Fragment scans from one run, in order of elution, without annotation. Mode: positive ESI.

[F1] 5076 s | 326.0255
(123.0684 5)
(180.9581 7)
(237.1928 8)
(238.1208 7)
(243.9066 9)
(252.2422 9)
(264.1931 5)
(265.1557 22)
(266.0126 100)
(266.9699 40)
(268.0089 10)
(279.2412 7)
(289.3342 6)
(290.2357 6)
(298.2299 5)
(307.2748 39)
(308.1914 52)
(309.3162 16)

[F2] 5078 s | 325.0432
(123.0870 5)
(179.1564 5)
(181.0873 9)
(193.0447 11)
(209.1143 5)
(237.1165 9)
(242.9781 9)
(251.1742 7)
(263.2413 6)
(264.9523 100)
(265.9789 31)
(267.0766 23)
(279.2565 7)
(283.1311 15)
(289.2911 10)
(306.1723 26)
(307.2078 94)
(308.1541 5)

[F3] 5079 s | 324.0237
(222.9763 55)
(238.9998 4)
(264.0028 41)
(264.9867 100)

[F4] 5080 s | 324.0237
(179.0437 12)
(180.0601 9)
(193.1758 13)
(224.2242 10)
(235.1988 8)
(239.0583 33)
(261.1996 9)
(263.1885 24)
(264.0391 66)
(264.9975 48)
(266.1695 26)
(279.2811 8)
(280.1767 11)
(282.2440 17)
(296.3148 10)
(305.2479 90)
(306.2793 100)
(307.2661 26)

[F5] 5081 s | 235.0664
(114.9519 4)
(130.9836 3)
(132.9627 14)
(156.9990 12)
(175.0097 3)
(193.0201 100)
(235.0680 15)

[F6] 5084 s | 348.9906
(186.9510 9)
(209.1823 9)
(219.2016 11)
(247.0800 10)
(260.1366 11)
(261.1315 18)
(265.1774 9)
(267.0092 27)
(289.0887 24)
(291.1577 28)
(303.2451 14)
(305.2013 11)
(307.1439 14)
(308.2525 9)
(313.2878 14)
(330.4005 22)
(331.3426 100)
(332.1136 12)

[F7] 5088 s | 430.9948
(98.9838 100)
(104.9919 30)
(109.1008 3)
(177.1660 2)
(207.9616 2)
(208.9529 7)
(210.9502 4)
(227.0454 2)
(258.9194 2)
(311.2939 76)
(312.2976 19)
(316.9265 4)
(331.4119 2)
(343.0145 2)
(378.0263 2)
(422.7102 2)

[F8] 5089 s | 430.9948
(104.8589 8)
(208.9072 11)
(237.0201 23)
(269.0075 8)
(311.3174 100)
(312.2923 21)
(318.8705 37)
(320.9336 76)
(343.1063 14)
(346.1927 8)
(349.1016 38)
(370.2528 13)
(371.2105 36)
(373.1746 14)
(387.3472 9)
(412.3665 25)
(413.3614 57)
(414.3669 8)

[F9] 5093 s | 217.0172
(115.0372 7)
(129.1167 10)
(148.0387 2)
(155.1202 41)
(157.0179 100)
(157.9626 4)
(159.1526 5)
(161.1857 5)
(173.1756 38)
(174.1173 5)
(175.1522 10)
(176.0250 5)
(181.0867 2)
(189.1480 4)
(199.1809 45)

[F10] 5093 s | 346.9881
(104.9921 100)
(133.1185 18)
(224.2843 23)
(285.1781 30)
(286.9792 64)
(329.2387 17)

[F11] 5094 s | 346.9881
(123.0027 12)
(187.0575 11)
(205.1929 9)
(207.1150 8)
(262.0674 14)
(264.9969 27)
(283.1691 9)
(287.1228 36)
(288.1081 10)
(289.1024 34)
(291.2211 8)
(301.3661 10)
(303.1413 12)
(304.9687 12)
(319.3675 16)
(328.1427 15)
(329.2834 100)
(330.1120 15)

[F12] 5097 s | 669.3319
(283.2072 59)
(295.2836 47)
(311.2957 77)
(312.3278 13)
(339.8993 23)
(581.4692 14)
(583.9755 29)
(584.9390 13)
(587.2707 21)
(608.7559 13)
(609.5118 49)
(611.0582 100)
(612.1025 16)
(625.3756 19)
(633.0890 15)
(650.9667 40)
(651.6851 81)
(652.5217 58)

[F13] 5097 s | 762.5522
(100.1116 100)
(103.9260 2)
(125.0001 3)
(184.0729 90)
(185.0767 21)
(186.0771 8)
(325.8584 2)
(495.2645 12)
(551.3267 17)
(607.3862 12)
(638.0088 2)
(663.4529 3)

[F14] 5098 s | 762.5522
(183.9748 21)
(283.1937 4)
(577.5705 6)
(607.6250 7)
(663.4640 100)
(674.0735 4)
(677.2905 8)
(681.2295 5)
(700.6422 5)
(702.5693 13)
(703.6369 10)
(704.5569 11)
(705.4694 4)
(719.2839 6)
(726.6477 6)
(744.0934 7)
(744.7836 24)
(745.6629 18)

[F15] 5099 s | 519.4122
(255.1198 7)
(357.2240 6)
(387.1441 7)
(431.3298 8)
(434.1136 13)
(435.1509 8)
(437.1080 16)
(445.1848 13)
(457.4734 8)
(459.2535 47)
(460.3510 15)
(461.2863 33)
(462.3499 9)
(476.3445 6)
(477.4877 7)
(483.4517 9)
(501.4546 100)
(502.4910 25)

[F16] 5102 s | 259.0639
(114.8823 5)
(135.0309 5)
(156.8821 60)
(161.0731 7)
(173.0465 5)
(177.0766 11)
(185.1680 9)
(199.1059 15)
(201.1595 16)
(202.0457 7)
(213.2082 10)
(216.1181 15)
(216.9888 100)
(225.1144 6)
(231.1948 13)
(240.1870 40)
(241.2104 53)
(242.1104 22)

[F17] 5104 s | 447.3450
(83.0877 2)
(85.0110 27)
(99.0092 24)
(141.0539 91)
(148.9209 10)
(289.0806 100)
(307.1678 45)
(387.2019 4)
(429.4127 10)
(431.1655 3)

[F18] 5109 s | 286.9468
(104.9920 100)
(177.0672 9)
(204.9562 3)
(205.0441 2)

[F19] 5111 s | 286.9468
(104.9331 100)
(129.1010 4)
(139.1251 3)
(155.1176 4)
(159.1880 4)
(177.0704 8)
(205.0646 14)
(209.1678 3)
(226.1186 7)
(227.1972 18)
(228.9083 23)
(243.1868 5)
(244.1107 12)
(245.1366 12)
(251.2463 8)
(268.1757 13)
(269.1170 33)
(270.1252 6)

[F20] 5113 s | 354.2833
(103.0125 100)
(175.1298 63)
(222.1874 2)
(266.2816 3)
(269.2252 2)
(272.1542 4)
(294.3154 6)
(295.1679 4)
(296.2751 3)
(308.7951 2)
(336.3161 24)
(337.2733 34)

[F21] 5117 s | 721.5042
(463.4279 11)
(577.5479 10)
(589.5770 11)
(608.9369 13)
(636.3922 28)
(639.1074 24)
(643.3331 13)
(661.3625 71)
(662.3964 32)
(663.4711 31)
(664.9152 11)
(677.6443 16)
(685.5333 14)
(686.6024 13)
(689.5533 11)
(702.7554 31)
(703.7148 100)
(704.6962 24)

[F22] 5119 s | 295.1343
(109.1324 6)
(123.0570 8)
(137.1201 5)
(177.1615 5)
(179.0485 11)
(207.1466 14)
(211.1617 5)
(221.1774 9)
(235.1609 22)
(236.1832 6)
(237.1726 28)
(249.2283 11)
(250.8114 5)
(253.1453 8)
(259.1341 11)
(276.2929 7)
(277.1872 100)
(278.2413 14)

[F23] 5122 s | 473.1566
(103.0754 10)
(104.9915 7)
(116.9673 4)
(124.8500 3)
(160.7965 3)
(181.0865 3)
(187.9339 3)
(195.0360 61)
(237.0827 48)
(253.1425 4)
(254.2048 3)
(277.1017 3)
(289.9097 3)
(317.9916 3)
(320.9604 5)
(361.1569 31)
(417.2187 100)

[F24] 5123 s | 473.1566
(195.0353 11)
(237.0146 100)
(267.1910 4)
(287.0602 3)
(325.1913 5)
(343.3562 4)
(371.0579 4)
(388.0956 5)
(391.0862 8)
(399.3565 4)
(411.4775 5)
(413.3094 12)
(415.2086 10)
(417.3136 78)
(454.4493 7)
(455.4137 30)
(456.4271 8)
(465.1260 4)

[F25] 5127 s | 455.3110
(315.1377 5)
(323.2274 2)
(325.1791 4)
(329.2344 5)
(349.1899 2)
(359.1636 2)
(367.2441 5)
(370.1528 2)
(371.1273 5)
(372.9518 9)
(381.3205 4)
(394.6737 3)
(395.3810 11)
(397.1898 6)
(436.6643 3)
(437.3723 16)
(438.3113 6)
(455.3097 100)

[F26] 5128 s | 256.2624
(123.0029 9)
(125.0584 6)
(137.1324 13)
(139.0743 7)
(174.0796 10)
(181.1235 6)
(182.1010 6)
(196.1176 51)
(197.1216 7)
(198.1476 21)
(210.2044 8)
(214.1499 27)
(215.1451 16)
(220.1447 11)
(221.1440 14)
(238.1484 91)
(239.1455 100)
(247.2509 9)

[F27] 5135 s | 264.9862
(97.1009 3)
(221.9925 7)
(222.9766 100)
(223.9781 20)
(247.2422 6)
(247.9719 2)
(264.9868 81)

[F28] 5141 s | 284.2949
(136.0610 3)
(137.0500 3)
(169.0684 3)
(203.0237 5)
(209.1565 4)
(210.1169 8)
(224.0414 15)
(225.1318 9)
(226.0938 5)
(227.1430 4)
(239.9546 3)
(242.1078 6)
(247.2721 4)
(248.2030 5)
(249.2717 35)
(256.2413 3)
(266.1587 43)
(267.2236 100)

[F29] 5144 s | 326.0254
(123.0615 7)
(193.0445 5)
(221.1832 5)
(241.0721 5)
(244.0758 8)
(251.2469 7)
(266.0388 100)
(267.0915 31)
(280.2297 6)
(281.2201 6)
(282.1900 4)
(284.2090 7)
(290.3284 5)
(291.3060 5)
(298.3652 7)
(307.2867 31)
(308.2536 52)
(309.3144 13)

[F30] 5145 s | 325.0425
(181.0458 6)
(183.1266 7)
(193.0964 15)
(225.1740 5)
(233.2208 5)
(237.2149 8)
(242.9632 8)
(251.1706 11)
(264.0573 6)
(264.9687 100)
(265.9891 19)
(267.0293 21)
(279.1240 9)
(283.1562 7)
(289.2136 17)
(306.1732 28)
(307.2229 83)
(308.2427 5)

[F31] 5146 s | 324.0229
(179.0288 15)
(180.0507 12)
(235.2070 9)
(239.0657 19)
(261.2288 14)
(263.1753 9)
(264.1435 73)
(265.0961 60)
(266.1835 25)
(267.1671 13)
(277.3035 9)
(278.3020 9)
(279.2693 12)
(281.1885 12)
(296.1886 9)
(305.3122 75)
(306.2302 100)
(307.3080 29)

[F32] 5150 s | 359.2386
(179.0217 33)
(203.1030 17)
(213.1200 17)
(217.0525 10)
(233.2332 11)
(271.2330 15)
(274.1520 11)
(275.0854 13)
(277.1314 12)
(285.0992 12)
(288.1351 10)
(299.2093 50)
(301.2462 27)
(313.2255 20)
(317.1190 22)
(323.2146 13)
(341.2243 100)
(342.2642 33)

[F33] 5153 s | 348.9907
(163.0609 7)
(177.1232 5)
(195.0362 5)
(218.9831 10)
(237.1912 7)
(247.2209 12)
(261.2312 11)
(265.1409 6)
(266.9997 32)
(273.0801 7)
(288.0944 5)
(289.0849 30)
(291.1536 19)
(305.2191 13)
(307.2194 7)
(330.3016 12)
(331.2355 100)
(332.2273 20)

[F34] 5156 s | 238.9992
(116.9678 42)
(117.9710 19)
(134.9783 4)
(138.0002 9)
(162.0005 5)
(179.0267 12)
(180.9947 6)
(182.1541 2)
(195.0359 49)
(196.0393 100)
(197.0405 13)
(238.9998 19)

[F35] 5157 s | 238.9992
(132.9953 3)
(178.0410 4)
(179.0040 39)
(182.1166 6)
(193.1460 2)
(195.0317 47)
(196.0081 100)
(196.9901 21)
(220.1904 3)
(221.1717 17)
(222.2426 4)

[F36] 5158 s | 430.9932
(93.0219 3)
(98.9838 100)
(104.9920 65)
(184.9839 3)
(208.9529 50)
(210.9500 23)
(219.0601 3)
(227.0453 3)
(266.9895 4)
(291.0232 4)
(311.2939 54)
(312.2984 11)
(318.9193 5)
(320.9189 9)
(342.0187 3)
(343.0148 9)
(361.0241 5)
(364.8641 3)

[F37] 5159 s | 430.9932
(104.9169 17)
(237.1082 22)
(311.3019 100)
(312.3608 17)
(318.9780 44)
(320.9333 95)
(342.1180 11)
(343.2098 16)
(346.1148 12)
(349.0105 43)
(370.2841 11)
(371.2503 21)
(372.4037 11)
(373.2152 19)
(387.2601 10)
(412.4185 24)
(413.3430 52)
(414.3851 14)

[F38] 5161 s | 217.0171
(59.0642 5)
(89.0047 2)
(109.0152 3)
(111.0564 6)
(114.1394 5)
(115.0824 7)
(135.0905 3)
(143.1596 3)
(149.1038 2)
(155.0785 25)
(156.9994 100)
(157.9955 8)
(159.1176 4)
(161.0511 5)
(173.2208 41)
(175.1957 4)
(189.1487 3)
(199.1283 40)

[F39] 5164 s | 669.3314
(283.2325 53)
(295.3240 51)
(311.2711 100)
(339.2462 14)
(339.9021 13)
(581.4874 16)
(584.0790 18)
(585.0094 14)
(587.2780 17)
(608.7318 15)
(609.3466 39)
(610.3105 17)
(610.9589 64)
(611.7077 32)
(633.3458 11)
(650.7841 26)
(651.5855 65)
(652.3660 54)

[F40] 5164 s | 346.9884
(104.9920 100)
(123.0798 17)
(146.8499 12)
(229.7860 12)
(247.2213 14)
(247.8806 12)
(249.0446 15)
(286.9797 22)
(319.2995 21)

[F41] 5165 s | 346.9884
(123.0880 6)
(163.0573 7)
(186.9508 17)
(209.0919 6)
(219.0453 9)
(259.1310 8)
(265.0057 22)
(286.2980 8)
(287.1309 27)
(288.1093 9)
(289.1483 25)
(291.0330 7)
(301.1897 13)
(304.1456 7)
(305.0639 18)
(319.2967 15)
(328.2568 7)
(329.2362 100)

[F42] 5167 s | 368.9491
(104.9920 100)
(106.0860 8)
(109.1011 2)
(181.0829 3)
(205.0445 4)
(209.0781 3)
(223.0951 3)
(237.1101 6)
(281.1349 2)
(283.9089 3)
(286.9475 7)
(287.1959 5)
(295.1508 4)
(309.2043 2)
(326.9021 2)
(327.0782 10)

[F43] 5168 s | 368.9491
(137.0436 4)
(182.9988 6)
(186.9257 4)
(237.0937 5)
(259.3087 4)
(281.1707 7)
(283.8694 4)
(286.9172 100)
(295.1770 9)
(308.2180 8)
(309.1674 35)
(310.1295 5)
(311.0923 10)
(327.1596 7)
(333.3388 6)
(350.3693 19)
(351.2199 35)
(352.3462 6)

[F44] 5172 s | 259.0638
(156.9476 44)
(161.0286 9)
(175.0401 6)
(177.0047 14)
(199.1639 16)
(200.0293 4)
(201.0653 10)
(212.1959 5)
(213.1441 7)
(214.1088 12)
(215.0838 13)
(216.0852 13)
(217.0555 100)
(223.2034 6)
(230.0942 6)
(240.2113 14)
(241.1922 61)
(242.1649 16)

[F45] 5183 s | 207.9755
(98.9151 11)
(123.9788 27)
(125.0863 32)
(133.1194 11)
(135.0487 12)
(137.0222 15)
(138.1751 34)
(138.8331 16)
(147.0733 17)
(151.0834 44)
(165.1036 44)
(166.0874 37)
(166.9819 22)
(179.0562 32)
(180.1796 46)
(189.1590 35)
(190.1830 89)
(191.0652 100)

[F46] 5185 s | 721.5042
(184.0611 16)
(449.4333 9)
(591.4919 13)
(636.4504 21)
(637.2490 11)
(639.5483 17)
(640.2316 10)
(643.5692 13)
(647.5626 19)
(659.3586 12)
(661.4815 77)
(662.4531 28)
(663.5566 42)
(664.6122 9)
(685.6786 17)
(702.8533 35)
(703.6994 100)
(704.7339 21)

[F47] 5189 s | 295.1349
(123.0855 6)
(137.1051 7)
(151.0941 4)
(178.9903 16)
(207.1741 10)
(221.2331 5)
(223.1925 4)
(235.0181 24)
(236.1416 5)
(237.1161 23)
(239.2574 8)
(249.1429 7)
(252.1469 5)
(253.1196 8)
(259.3187 14)
(267.2916 6)
(277.2066 100)
(278.2317 12)

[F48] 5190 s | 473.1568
(103.0750 9)
(104.9922 16)
(109.1002 6)
(116.9679 18)
(123.0414 6)
(181.0834 5)
(195.0359 100)
(217.0187 5)
(227.0406 7)
(237.0825 25)
(244.2202 5)
(272.8306 5)
(296.9411 11)
(305.0940 14)
(325.1623 6)
(361.1560 74)
(407.9980 5)
(417.2185 80)

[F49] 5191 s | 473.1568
(195.0365 10)
(237.0316 100)
(325.2920 4)
(385.3431 5)
(387.4517 4)
(388.2693 6)
(391.0986 11)
(399.3542 5)
(413.1934 20)
(415.2231 11)
(417.2341 90)
(429.2957 4)
(431.2740 5)
(437.3697 5)
(454.4270 8)
(455.4176 30)
(456.3551 8)
(464.9890 4)

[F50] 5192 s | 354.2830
(102.9785 100)
(119.0245 2)
(175.0337 52)
(266.1869 2)
(269.0551 3)
(294.1750 8)
(295.1760 3)
(296.0757 2)
(297.0882 2)
(309.2069 2)
(312.1807 2)
(318.3172 3)
(336.2818 30)
(337.2377 29)

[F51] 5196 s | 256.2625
(88.0885 7)
(124.0119 5)
(137.0789 12)
(156.1852 5)
(174.0804 6)
(179.2101 5)
(182.1513 6)
(195.2206 4)
(196.1345 38)
(198.1960 10)
(210.2292 6)
(211.0650 10)
(214.0736 17)
(221.1917 21)
(228.2102 7)
(238.2099 100)
(239.1346 71)
(240.1858 4)

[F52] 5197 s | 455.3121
(267.2398 11)
(269.1182 11)
(315.2578 30)
(323.2381 10)
(325.2195 20)
(329.2190 31)
(359.0583 12)
(367.2273 19)
(370.0885 21)
(371.1957 22)
(373.0902 40)
(379.2821 8)
(381.2433 16)
(395.3616 41)
(397.1982 23)
(413.3390 8)
(437.2614 100)
(438.3858 28)

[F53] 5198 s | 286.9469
(104.9069 100)
(136.9600 6)
(154.8622 7)
(177.1132 8)
(185.1196 4)
(187.0983 6)
(199.2448 5)
(205.0501 22)
(213.0280 5)
(226.8672 26)
(228.1513 7)
(228.9128 28)
(243.1229 8)
(244.9933 18)
(251.2843 4)
(268.1324 19)
(269.2079 52)
(270.0422 8)

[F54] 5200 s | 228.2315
(88.1141 5)
(111.9417 7)
(116.1165 6)
(126.1186 7)
(128.0982 100)
(168.0456 73)
(169.0904 10)
(170.0348 42)
(175.1900 7)
(182.2148 7)
(182.9948 5)
(185.2034 4)
(187.0365 30)
(191.9479 24)
(193.0758 22)
(205.0202 4)
(210.1696 88)
(211.1096 78)

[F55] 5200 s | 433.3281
(98.9838 100)
(104.9920 38)
(149.0229 27)
(168.9904 4)
(186.9951 77)
(187.7812 3)
(208.9529 30)
(210.9498 34)
(238.9993 25)
(268.9997 11)
(299.9172 4)
(320.9184 7)
(430.1080 3)

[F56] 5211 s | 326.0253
(98.9838 13)
(153.0697 3)
(163.0344 4)
(174.9916 4)
(216.9884 4)
(223.9943 27)
(224.9786 57)
(233.0365 4)
(245.1485 2)
(249.9735 12)
(251.0464 2)
(266.0052 15)
(266.9862 100)
(267.0104 23)
(267.9928 9)

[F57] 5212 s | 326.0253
(123.0079 7)
(133.0404 9)
(137.0916 6)
(175.0210 5)
(177.0553 7)
(197.0471 15)
(209.2056 5)
(245.1409 15)
(250.9856 37)
(253.1195 9)
(266.1300 8)
(267.0094 100)
(269.1751 8)
(285.2372 10)
(291.2355 6)
(308.3331 8)
(309.2405 31)
(310.2871 7)

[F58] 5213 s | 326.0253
(222.9938 2)
(223.9780 4)
(224.9787 18)
(265.0047 3)
(266.0057 44)
(266.9892 100)

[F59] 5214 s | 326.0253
(193.0480 3)
(233.1722 4)
(237.1331 4)
(241.0908 5)
(244.0426 4)
(263.2017 6)
(264.9721 13)
(266.0027 100)
(267.1087 33)
(269.1949 4)
(280.2541 5)
(281.2653 5)
(284.0833 4)
(289.2845 8)
(291.2412 6)
(307.2282 33)
(308.2196 33)
(309.1947 17)

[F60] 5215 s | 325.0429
(123.0696 6)
(137.0556 6)
(181.0974 5)
(193.1463 11)
(233.0879 5)
(237.0608 8)
(243.1102 8)
(263.2610 5)
(265.0766 78)
(266.0440 21)
(267.1851 23)
(279.1982 7)
(281.2162 5)
(283.2096 10)
(289.3620 17)
(306.3365 27)
(307.2691 100)
(308.2515 7)

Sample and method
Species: Homo sapiens
MS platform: LTQ Orbitrap Velos
Sample: treatment: icMERS-CoV infection; method: lipidomics, positive mode; material: Calu-3 2B4 cells; time: 18 hours
Data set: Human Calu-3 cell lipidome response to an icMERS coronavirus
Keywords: omics, lipidomics, MERS-CoV, CoronaMassKB
MassIVE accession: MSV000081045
